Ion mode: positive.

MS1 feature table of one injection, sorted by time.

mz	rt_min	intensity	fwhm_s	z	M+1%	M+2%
570.468	14.94	1.2e1	4	-	-	-
295.904	14.94	6.1e0	4	-	-	-
637.307	14.95	2.0e1	4	-	-	-
536.526	14.96	2.4e1	7	-	-	-
510.512	14.96	1.9e1	8	-	-	-
102.130	14.96	1.7e1	13	-	-	-
494.469	14.97	2.0e1	7	-	-	-
639.130	14.97	1.7e1	4	-	-	-
650.665	14.97	1.3e1	4	-	-	-
545.500	14.97	1.1e1	3	-	-	-
115.964	14.98	3.8e1	4	-	-	-
538.528	14.98	2.7e1	4	1	37	-
526.539	14.98	2.2e1	6	-	-	-
101.965	14.98	1.8e1	7	-	-	-
662.667	14.98	1.5e1	4	-	-	-
553.567	14.98	1.3e1	4	-	-	-
178.995	14.98	1.1e1	4	-	-	-
108.519	14.98	1.0e1	3	-	-	-
589.556	14.98	1.0e1	6	-	-	-
532.491	14.98	1.8e1	3	-	-	-
582.599	14.98	1.6e1	8	-	-	-
572.535	14.98	1.3e1	5	-	-	-
494.811	14.98	1.3e1	4	-	-	-
544.489	14.98	1.1e1	4	-	-	-
646.625	14.99	2.2e1	13	-	-	-
576.555	14.99	1.9e1	3	-	-	-
470.476	14.99	1.8e1	8	-	-	-
664.660	14.99	1.7e1	5	-	-	-
506.256	14.99	1.5e1	5	-	-	-
540.194	14.99	1.3e1	4	-	-	-
547.506	14.99	9.1e0	7	-	-	-
496.488	15.00	2.8e1	7	-	-	-
113.963	15.00	1.9e1	7	-	-	-
553.553	15.00	1.4e1	4	-	-	-
479.428	15.00	9.1e0	4	-	-	-
245.887	15.01	4.1e1	6	-	-	-
506.466	15.01	2.0e1	4	-	-	-
605.595	15.01	1.6e1	4	-	-	-
630.603	15.01	1.6e1	5	-	-	-
241.889	15.02	2.5e1	8	-	-	-
660.669	15.02	1.9e1	6	-	-	-
518.482	15.02	1.8e1	5	-	-	-
504.455	15.02	1.5e1	3	-	-	-
600.518	15.02	1.0e1	4	-	-	-
654.584	15.02	7.1e0	6	-	-	-
637.290	15.03	1.4e1	4	-	-	-
484.479	15.03	1.4e1	3	-	-	-
927.251	15.03	1.0e1	7	-	-	-
468.456	15.04	1.8e1	3	-	-	-
547.497	15.04	1.3e1	5	-	-	-
111.974	15.04	9.6e0	4	-	-	-
131.533	15.04	8.1e0	3	-	-	-
256.919	15.04	2.4e1	6	-	-	-
313.903	15.04	1.8e1	4	-	-	-
535.505	15.04	1.7e1	8	-	-	-
619.605	15.04	1.6e1	3	-	-	-
589.567	15.04	9.1e0	5	-	-	-
594.598	15.05	2.5e1	5	-	-	-
506.476	15.05	2.2e1	4	-	-	-
125.970	15.05	1.2e1	3	-	-	-
568.575	15.06	2.4e1	4	-	-	-
110.020	15.06	2.1e1	10	-	-	-
512.526	15.06	2.1e1	4	-	-	-
140.962	15.06	1.6e1	4	-	-	-
523.513	15.06	1.5e1	11	-	-	-
650.667	15.07	2.1e1	7	-	-	-
603.582	15.07	1.4e1	4	-	-	-
686.668	15.07	1.1e1	5	-	-	-
564.551	15.08	3.2e1	3	-	-	-
537.538	15.08	1.7e1	4	-	-	-
603.597	15.08	1.0e1	4	-	-	-
153.963	15.08	5.5e0	4	-	-	-
620.608	15.09	3.4e1	9	-	-	-
103.960	15.09	1.7e1	3	-	-	-
124.965	15.09	1.1e1	5	-	-	-
505.453	15.09	1.0e1	3	-	-	-
667.688	15.09	1.0e1	5	-	-	-
159.969	15.09	9.1e0	3	-	-	-
928.257	15.09	9.1e0	3	-	-	-
284.915	15.09	3.9e1	11	-	-	-
588.554	15.09	2.2e1	6	-	-	-
138.981	15.10	3.8e1	23	-	-	-
582.581	15.10	2.7e1	7	-	-	-
470.484	15.10	2.0e1	8	-	-	-
518.477	15.10	1.7e1	6	-	-	-
102.511	15.10	1.5e1	10	-	-	-
111.904	15.10	9.6e0	4	-	-	-
534.509	15.11	3.8e1	7	-	-	-
117.961	15.11	2.8e1	4	-	-	-
100.961	15.11	2.5e1	7	-	-	-
674.651	15.11	2.2e1	8	-	-	-
523.505	15.11	2.0e1	10	-	-	-
619.602	15.11	1.7e1	5	-	-	-
137.968	15.11	1.6e1	12	-	-	-
649.664	15.11	1.3e1	5	-	-	-
472.492	15.11	7.1e0	3	-	-	-
548.524	15.12	3.1e1	10	-	-	-
604.581	15.12	2.8e1	2	-	-	-
110.018	15.12	2.4e1	3	-	-	-
508.482	15.12	2.3e1	4	-	-	-
539.540	15.12	1.9e1	5	-	-	-
183.972	15.12	1.8e1	6	-	-	-
602.570	15.12	1.7e1	4	-	-	-
101.011	15.13	4.1e1	28	-	-	-
482.486	15.13	2.4e1	5	-	-	-
567.577	15.13	1.7e1	7	-	-	-
581.593	15.13	1.6e1	5	-	-	-
311.256	15.13	1.5e1	5	-	-	-
580.209	15.13	1.5e1	10	-	-	-
657.605	15.13	1.1e1	7	-	-	-
201.978	15.13	7.1e0	3	-	-	-
453.792	15.14	3.0e1	4	-	-	-
113.968	15.14	2.4e1	8	-	-	-
565.544	15.14	1.6e1	3	-	-	-
454.442	15.14	1.3e1	4	-	-	-
154.969	15.14	8.7e0	5	-	-	-
564.558	15.15	3.3e1	4	-	-	-
546.497	15.15	2.7e1	5	-	-	-
256.911	15.15	2.1e1	5	-	-	-
577.560	15.15	1.9e1	6	-	-	-
102.092	15.15	1.4e1	9	-	-	-
167.990	15.15	1.3e1	3	-	-	-
625.657	15.15	1.2e1	3	-	-	-
182.198	15.15	1.2e1	7	-	-	-
493.449	15.15	7.1e0	4	-	-	-
165.995	15.15	3.8e1	9	-	-	-
117.964	15.15	3.0e1	6	-	-	-
136.025	15.15	1.7e1	2	-	-	-
246.884	15.15	1.3e1	4	-	-	-
684.626	15.15	1.2e1	4	-	-	-
481.457	15.15	8.3e0	6	-	-	-
498.507	15.16	2.6e1	6	-	-	-
241.891	15.16	2.5e1	7	-	-	-
544.484	15.16	1.4e1	8	-	-	-
541.212	15.17	4.2e1	13	-	-	-
114.016	15.17	3.1e1	20	-	-	-
606.600	15.17	2.9e1	9	-	-	-
648.644	15.17	2.8e1	2	-	-	-
622.633	15.17	2.7e1	5	-	-	-
568.573	15.17	2.7e1	5	-	-	-
644.606	15.17	2.2e1	7	-	-	-
630.604	15.17	2.0e1	5	-	-	-
594.604	15.18	3.2e1	6	-	-	-
449.266	15.18	2.0e1	6	-	-	-
659.626	15.18	1.7e1	4	-	-	-
511.500	15.18	1.3e1	5	-	-	-
927.242	15.18	1.3e1	4	-	-	-
554.564	15.19	3.2e1	5	-	-	-
101.967	15.19	2.2e1	4	-	-	-
113.520	15.19	1.5e1	3	-	-	-
535.500	15.19	1.3e1	4	-	-	-
587.540	15.19	1.1e1	5	-	-	-
157.084	15.19	6.1e0	4	-	-	-
223.993	15.20	4.8e1	23	-	-	-
522.508	15.20	4.4e1	7	-	-	-
286.910	15.20	3.3e1	5	-	-	-
636.640	15.20	2.6e1	6	-	-	-
588.547	15.20	2.2e1	5	-	-	-
551.532	15.20	2.1e1	4	-	-	-
565.554	15.20	1.6e1	3	-	-	-
496.490	15.21	3.0e1	4	-	-	-
480.451	15.21	2.0e1	6	-	-	-
102.507	15.21	1.4e1	8	-	-	-
504.451	15.21	1.2e1	4	-	-	-
284.920	15.22	3.7e1	4	-	-	-
142.990	15.22	3.5e1	3	-	-	-
602.563	15.22	2.1e1	4	-	-	-
485.298	15.22	2.1e1	7	-	-	-
103.960	15.22	1.8e1	10	-	-	-
561.526	15.22	1.7e1	6	-	-	-
612.647	15.22	1.7e1	4	-	-	-
615.568	15.22	1.2e1	6	-	-	-
552.547	15.23	4.3e1	9	-	-	-
505.260	15.23	3.9e1	6	-	-	-
600.548	15.23	1.6e1	5	-	-	-
167.989	15.23	1.3e1	3	-	-	-
611.642	15.24	1.9e1	9	-	-	-
621.619	15.24	1.7e1	5	-	-	-
606.608	15.25	3.9e1	6	-	-	-
508.483	15.25	2.9e1	7	-	-	-
526.533	15.25	2.9e1	5	-	-	-
648.657	15.25	2.8e1	3	-	-	-
575.539	15.25	2.6e1	5	-	-	-
549.530	15.25	2.4e1	7	-	-	-
616.576	15.25	2.2e1	3	-	-	-
551.545	15.25	2.1e1	4	-	-	-
577.552	15.25	1.9e1	5	-	-	-
544.484	15.25	1.7e1	5	-	-	-
274.896	15.25	1.1e1	4	-	-	-
588.558	15.26	3.1e1	4	-	-	-
604.587	15.26	3.1e1	5	-	-	-
494.480	15.26	2.7e1	16	-	-	-
546.516	15.26	2.5e1	7	-	-	-
100.963	15.26	2.3e1	9	-	-	-
136.022	15.26	2.0e1	4	-	-	-
589.535	15.26	2.0e1	3	-	-	-
672.644	15.26	1.8e1	4	-	-	-
156.991	15.26	1.7e1	13	-	-	-
572.518	15.26	1.4e1	3	-	-	-
295.898	15.26	7.1e0	6	-	-	-
165.994	15.26	3.6e1	19	-	-	-
650.653	15.26	2.7e1	10	-	-	-
658.627	15.26	2.6e1	7	-	-	-
591.566	15.26	2.1e1	4	-	-	-
492.461	15.26	1.8e1	6	-	-	-
554.428	15.26	9.1e0	4	-	-	-
447.260	15.27	2.9e1	6	-	-	-
660.641	15.27	2.5e1	7	-	-	-
563.531	15.27	2.2e1	5	-	-	-
112.085	15.27	1.2e1	5	-	-	-
560.524	15.28	4.3e1	14	-	-	-
580.581	15.28	4.2e1	10	-	-	-
110.019	15.28	3.1e1	6	-	-	-
646.625	15.28	2.6e1	6	-	-	-
244.896	15.28	1.9e1	6	-	-	-
662.662	15.29	3.2e1	8	-	-	-
113.965	15.29	2.4e1	8	-	-	-
537.524	15.29	2.3e1	4	-	-	-
113.519	15.29	2.1e1	6	-	-	-
647.626	15.29	1.9e1	6	-	-	-
687.675	15.29	1.7e1	5	-	-	-
467.279	15.29	1.7e1	6	-	-	-
527.537	15.29	1.5e1	3	-	-	-
111.412	15.29	7.1e0	4	-	-	-
101.508	15.30	4.2e1	23	-	-	-
522.494	15.30	3.5e1	4	-	-	-
505.255	15.30	2.9e1	6	-	-	-
600.560	15.30	2.1e1	3	-	-	-
570.491	15.30	2.1e1	5	-	-	-
504.463	15.30	1.6e1	7	-	-	-
632.614	15.31	3.6e1	15	-	-	-
506.481	15.31	2.3e1	2	-	-	-
313.916	15.31	2.1e1	3	-	-	-
183.965	15.31	1.6e1	3	-	-	-
719.707	15.31	7.4e0	4	-	-	-
111.278	15.31	7.1e0	6	-	-	-
593.285	15.31	2.8e1	4	-	-	-
453.786	15.31	2.4e1	6	-	-	-
286.905	15.31	1.7e1	5	-	-	-
509.495	15.31	1.5e1	6	-	-	-
302.978	15.31	1.5e1	8	-	-	-
157.086	15.31	8.1e0	4	-	-	-
604.588	15.32	3.7e1	2	-	-	-
526.525	15.32	3.5e1	5	-	-	-
660.651	15.32	2.6e1	3	-	-	-
553.557	15.32	2.4e1	8	-	-	-
665.677	15.32	2.3e1	7	-	-	-
589.549	15.32	2.2e1	6	-	-	-
628.586	15.32	2.1e1	3	-	-	-
478.436	15.32	1.7e1	3	-	-	-
102.126	15.32	1.4e1	5	-	-	-
620.615	15.33	4.0e1	14	-	-	-
664.677	15.33	2.6e1	4	-	-	-
117.963	15.33	2.4e1	14	-	-	-
601.531	15.33	1.6e1	6	-	-	-
112.092	15.33	1.6e1	5	-	-	-
142.995	15.34	3.3e1	9	-	-	-
526.539	15.34	2.9e1	5	-	-	-
546.504	15.34	2.7e1	3	-	-	-
644.606	15.34	2.5e1	4	-	-	-
314.283	15.34	2.4e1	8	-	-	-
603.569	15.34	1.4e1	3	-	-	-
110.021	15.35	2.7e1	8	-	-	-
563.543	15.35	2.4e1	4	-	-	-
539.534	15.35	2.3e1	9	-	-	-
579.581	15.35	2.1e1	5	-	-	-
223.997	15.36	4.5e1	7	-	-	-
588.547	15.36	3.0e1	4	-	-	-
574.542	15.36	2.9e1	4	-	-	-
658.614	15.36	2.4e1	4	-	-	-
558.504	15.36	1.9e1	5	-	-	-
521.470	15.36	1.8e1	5	-	-	-
638.641	15.36	1.8e1	4	-	-	-
542.573	15.36	1.4e1	4	-	-	-
102.509	15.36	1.3e1	16	-	-	-
124.968	15.36	1.0e1	3	-	-	-
578.570	15.37	4.7e1	5	-	-	-
482.470	15.37	3.0e1	14	-	-	-
662.646	15.37	3.0e1	6	-	-	-
313.909	15.37	2.4e1	6	-	-	-
241.888	15.37	2.3e1	5	-	-	-
607.599	15.37	2.2e1	7	-	-	-
584.611	15.37	2.2e1	8	-	-	-
508.497	15.38	3.0e1	5	-	-	-
137.971	15.38	1.3e1	7	-	-	-
671.629	15.38	1.0e1	3	-	-	-
618.586	15.39	4.2e1	5	-	-	-
156.993	15.39	2.0e1	5	-	-	-
688.647	15.39	1.9e1	4	-	-	-
114.014	15.39	1.9e1	5	-	-	-
631.588	15.39	1.8e1	5	-	-	-
178.996	15.39	7.1e0	5	-	-	-
284.915	15.40	3.9e1	5	-	-	-
138.984	15.40	3.4e1	8	-	-	-
666.708	15.40	1.3e1	4	-	-	-
187.983	15.40	8.7e0	4	-	-	-
610.622	15.41	3.0e1	5	-	-	-
146.983	15.41	2.9e1	18	-	-	-
504.451	15.41	1.2e1	3	-	-	-
536.526	15.42	4.1e1	5	-	-	-
582.598	15.42	3.3e1	7	-	-	-
465.269	15.42	2.0e1	3	-	-	-
684.650	15.42	1.5e1	4	-	-	-
483.472	15.42	1.2e1	8	-	-	-
158.991	15.42	9.4e0	5	-	-	-
580.580	15.42	4.5e1	6	-	-	-
608.625	15.42	4.3e1	6	-	-	-
676.669	15.42	2.8e1	10	-	-	-
523.508	15.42	2.5e1	8	-	-	-
101.968	15.42	1.4e1	8	-	-	-
716.719	15.42	1.0e1	4	-	-	-
720.745	15.42	8.1e0	5	-	-	-
201.976	15.42	7.2e0	3	-	-	-
510.511	15.43	4.4e1	8	-	-	-
648.647	15.43	3.8e1	9	-	-	-
662.655	15.43	2.9e1	10	-	-	-
635.640	15.43	2.3e1	3	-	-	-
541.549	15.43	1.9e1	7	-	-	-
113.965	15.43	1.4e1	10	-	-	-
539.206	15.43	1.1e1	3	-	-	-
171.154	15.43	9.1e0	6	-	-	-
565.552	15.44	2.9e1	7	-	-	-
591.569	15.44	2.8e1	6	-	-	-
549.517	15.44	2.6e1	12	-	-	-
256.912	15.44	2.5e1	5	-	-	-
651.647	15.44	2.2e1	5	-	-	-
527.541	15.44	1.9e1	3	-	-	-
526.536	15.45	3.3e1	5	-	-	-
537.527	15.45	2.5e1	3	-	-	-
600.554	15.45	1.8e1	5	-	-	-
603.555	15.45	1.8e1	3	-	-	-
617.578	15.45	1.7e1	6	-	-	-
665.694	15.45	1.2e1	4	-	-	-
588.546	15.46	3.2e1	5	-	-	-
182.191	15.46	1.9e1	5	-	-	-
223.992	15.47	4.6e1	13	-	-	-
534.508	15.47	3.8e1	6	-	-	-
284.917	15.47	3.6e1	5	-	-	-
582.590	15.47	3.5e1	4	-	-	-
551.546	15.47	2.9e1	7	-	-	-
509.491	15.47	1.9e1	5	-	-	-
247.884	15.47	1.3e1	5	-	-	-
497.495	15.47	1.2e1	4	-	-	-
615.575	15.47	1.1e1	4	-	-	-
672.636	15.47	2.5e1	5	-	-	-
583.607	15.47	2.2e1	4	-	-	-
522.504	15.48	4.1e1	16	-	-	-
630.601	15.48	2.6e1	4	-	-	-
539.551	15.48	2.2e1	4	-	-	-
642.593	15.48	1.8e1	5	-	-	-
286.905	15.48	1.6e1	9	-	-	-
124.965	15.48	1.1e1	5	-	-	-
677.686	15.48	9.7e0	3	-	-	-
302.980	15.48	6.8e0	3	-	-	-
520.494	15.49	4.2e1	5	-	-	-
554.564	15.49	4.1e1	9	-	-	-
245.889	15.49	3.2e1	8	-	-	-
498.497	15.49	2.8e1	9	-	-	-
539.195	15.49	1.0e1	3	-	-	-
506.462	15.50	2.5e1	9	-	-	-
623.648	15.50	2.3e1	4	-	-	-
619.601	15.51	2.6e1	8	-	-	-
498.514	15.51	2.5e1	5	-	-	-
535.503	15.51	2.2e1	4	-	-	-
575.529	15.51	2.1e1	4	-	-	-
631.586	15.51	1.6e1	5	-	-	-
167.991	15.51	1.1e1	5	-	-	-
669.624	15.51	1.1e1	5	-	-	-
510.503	15.52	4.1e1	14	-	-	-
621.622	15.52	2.9e1	10	-	-	-
718.710	15.52	1.6e1	5	-	-	-
499.506	15.52	1.5e1	3	-	-	-
648.652	15.53	3.9e1	5	-	-	-
605.584	15.53	2.9e1	9	-	-	-
601.545	15.53	1.8e1	4	-	-	-
468.449	15.53	1.7e1	4	-	-	-
927.230	15.53	1.6e1	4	-	-	-
618.597	15.53	4.1e1	9	-	-	-
686.667	15.53	2.3e1	4	-	-	-
681.700	15.53	1.1e1	3	-	-	-
223.997	15.54	3.9e1	7	-	-	-
644.623	15.54	3.1e1	3	-	-	-
600.566	15.54	2.4e1	3	-	-	-
702.689	15.54	1.8e1	8	-	-	-
114.017	15.54	1.8e1	14	-	-	-
677.668	15.54	1.6e1	5	-	-	-
560.525	15.55	3.3e1	19	-	-	-
595.606	15.55	2.5e1	4	-	-	-
692.706	15.55	2.0e1	5	-	-	-
703.710	15.55	1.1e1	4	-	-	-
304.892	15.55	6.2e0	4	-	-	-
523.518	15.56	2.4e1	7	-	-	-
506.473	15.56	2.3e1	5	1	52	-
547.507	15.56	1.5e1	5	-	-	-
505.261	15.56	1.3e1	3	-	-	-
543.206	15.56	1.3e1	6	-	-	-
157.087	15.56	1.0e1	6	-	-	-
610.619	15.57	4.3e1	5	-	-	-
532.490	15.57	2.5e1	16	-	-	-
649.662	15.57	2.0e1	2	-	-	-
